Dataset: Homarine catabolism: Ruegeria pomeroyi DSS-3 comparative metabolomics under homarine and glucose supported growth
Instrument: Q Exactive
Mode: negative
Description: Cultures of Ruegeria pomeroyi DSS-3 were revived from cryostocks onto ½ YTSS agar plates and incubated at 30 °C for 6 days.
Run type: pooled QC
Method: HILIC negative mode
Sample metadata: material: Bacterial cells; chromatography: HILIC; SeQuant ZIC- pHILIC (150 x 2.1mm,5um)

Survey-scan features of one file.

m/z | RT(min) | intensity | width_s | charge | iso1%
135.055 | 24.62 | 3.6e5 | 53 | - | -
177.077 | 24.62 | 3.3e5 | 106 | - | -
83.024 | 24.64 | 9.4e6 | 75 | 1 | 4
68.013 | 24.64 | 9.1e6 | 73 | - | -
98.023 | 24.64 | 4.5e6 | 67 | 1 | 5
107.024 | 24.64 | 3.0e6 | 67 | - | -
95.024 | 24.64 | 2.8e6 | 74 | - | -
92.024 | 24.64 | 2.6e6 | 53 | - | -
96.008 | 24.64 | 2.4e6 | 18 | - | -
82.029 | 24.64 | 2.3e6 | 54 | - | -
65.997 | 24.64 | 2.3e6 | 40 | - | -
111.019 | 24.64 | 2.3e6 | 67 | - | -
66.008 | 24.64 | 2.3e6 | 18 | 1 | 2
108.019 | 24.64 | 2.0e6 | 24 | - | -
74.023 | 24.64 | 1.9e6 | 35 | - | -
113.034 | 24.64 | 1.9e6 | 45 | - | -
75.007 | 24.64 | 1.7e6 | 5 | - | -
73.016 | 24.64 | 1.6e6 | 10 | - | -
72.992 | 24.64 | 1.5e6 | 6 | - | -
164.046 | 24.64 | 1.2e6 | 81 | - | -
123.019 | 24.64 | 1.2e6 | 75 | 1 | 9
124.050 | 24.64 | 1.1e6 | 28 | - | -
100.003 | 24.64 | 1.1e6 | 42 | - | -
85.003 | 24.64 | 1.1e6 | 17 | - | -
72.008 | 24.64 | 8.7e5 | 20 | - | -
127.050 | 24.64 | 7.6e5 | 74 | - | -
110.024 | 24.64 | 7.3e5 | 63 | - | -
112.003 | 24.64 | 6.9e5 | 14 | - | -
111.055 | 24.64 | 6.2e5 | 98 | - | -
98.035 | 24.64 | 6.1e5 | 74 | - | -
84.019 | 24.64 | 6.0e5 | 77 | - | -
155.045 | 24.64 | 5.8e5 | 73 | - | -
127.014 | 24.64 | 4.9e5 | 54 | - | -
112.039 | 24.64 | 4.8e5 | 75 | - | -
138.066 | 24.64 | 4.6e5 | 109 | - | -
101.034 | 24.64 | 4.3e5 | 23 | - | -
137.046 | 24.64 | 4.1e5 | 33 | - | -
170.056 | 24.64 | 3.3e5 | 64 | - | -
104.024 | 24.64 | 3.0e5 | 27 | - | -
125.034 | 24.65 | 2.7e6 | 73 | 1 | 6
114.018 | 24.65 | 1.4e6 | 32 | - | -
152.046 | 24.65 | 1.4e6 | 75 | 1 | 10
138.030 | 24.65 | 1.2e6 | 25 | 1 | 7
81.045 | 24.65 | 1.0e6 | 40 | - | -
141.030 | 24.65 | 8.7e5 | 59 | - | -
182.056 | 24.65 | 4.9e5 | 74 | - | -
116.024 | 24.65 | 4.5e5 | 32 | - | -
112.998 | 24.65 | 3.6e5 | 34 | - | -
107.035 | 24.70 | 1.4e6 | 4 | - | -
168.041 | 24.70 | 5.8e5 | 59 | - | -
94.979 | 24.75 | 2.1e6 | 15 | - | -
113.034 | 24.76 | 1.6e6 | 4 | - | -
72.992 | 24.76 | 1.6e6 | 10 | - | -
194.056 | 24.76 | 4.0e5 | 69 | - | -
177.041 | 24.81 | 3.5e5 | 80 | - | -
89.013 | 24.81 | 2.9e5 | 86 | - | -
65.997 | 24.82 | 2.1e6 | 9 | - | -
96.008 | 24.82 | 2.1e6 | 4 | - | -
75.007 | 24.82 | 1.8e6 | 9 | - | -
97.039 | 24.82 | 1.2e6 | 14 | - | -
124.050 | 24.82 | 1.0e6 | 12 | - | -
165.041 | 24.82 | 3.6e5 | 65 | - | -
203.057 | 24.82 | 3.3e5 | 74 | - | -
66.008 | 24.84 | 1.9e6 | 8 | - | -
107.035 | 24.84 | 1.8e6 | 13 | - | -
113.034 | 24.84 | 1.8e6 | 11 | - | -
119.024 | 24.84 | 1.4e6 | 15 | 1 | 8
166.061 | 24.84 | 9.5e5 | 87 | - | -
149.046 | 24.84 | 7.1e5 | 14 | - | -
153.030 | 24.84 | 6.1e5 | 63 | - | -
180.041 | 24.84 | 4.5e5 | 64 | - | -
167.045 | 24.84 | 4.0e5 | 59 | - | -
72.992 | 24.87 | 1.3e6 | 4 | - | -
94.979 | 24.89 | 1.9e6 | 6 | - | -
145.051 | 24.90 | 8.3e5 | 5 | - | -
